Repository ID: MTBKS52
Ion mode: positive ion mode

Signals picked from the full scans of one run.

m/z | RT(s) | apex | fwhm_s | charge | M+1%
128.034 | 165 | 7.1e0 | 5 | - | -
182.985 | 166 | 1.6e1 | 4 | - | -
308.084 | 167 | 1.1e1 | 5 | - | -
110.022 | 167 | 6.1e0 | 2 | - | -
101.015 | 167 | 5.1e0 | 4 | - | -
142.969 | 169 | 1.4e1 | 5 | - | -
114.971 | 169 | 1.2e1 | 8 | - | -
449.233 | 169 | 8.1e0 | 3 | - | -
201.001 | 169 | 1.6e1 | 4 | - | -
111.026 | 170 | 2.6e1 | 7 | - | -
259.043 | 171 | 2.1e1 | 5 | - | -
112.019 | 171 | 1.4e1 | 12 | - | -
184.980 | 171 | 9.3e0 | 4 | - | -
145.982 | 171 | 5.1e0 | 3 | - | -
143.965 | 173 | 1.2e1 | 4 | - | -
159.971 | 173 | 1.1e1 | 5 | - | -
185.993 | 173 | 2.6e1 | 12 | - | -
360.220 | 174 | 1.5e1 | 4 | - | -
153.012 | 174 | 5.1e0 | 11 | - | -
158.013 | 175 | 9.1e0 | 3 | - | -
102.015 | 175 | 6.1e0 | 14 | - | -
116.076 | 175 | 6.1e0 | 3 | - | -
156.976 | 175 | 5.9e0 | 4 | - | -
201.014 | 176 | 2.2e1 | 6 | 1 | 18
112.014 | 176 | 8.0e0 | 5 | - | -
314.188 | 176 | 5.1e0 | 4 | - | -
111.987 | 177 | 1.2e1 | 5 | - | -
100.512 | 177 | 8.1e0 | 5 | - | -
186.958 | 177 | 2.5e1 | 8 | - | -
110.020 | 177 | 1.4e1 | 6 | - | -
111.023 | 178 | 2.6e1 | 4 | - | -
359.233 | 178 | 9.1e0 | 3 | - | -
112.962 | 179 | 1.3e1 | 9 | - | -
189.062 | 179 | 1.8e1 | 4 | - | -
193.927 | 180 | 4.1e0 | 5 | - | -
155.003 | 180 | 3.8e1 | 3 | - | -
458.257 | 180 | 8.1e0 | 2 | - | -
115.968 | 181 | 1.2e1 | 8 | - | -
474.182 | 181 | 5.1e0 | 2 | - | -
155.007 | 182 | 2.9e1 | 5 | - | -
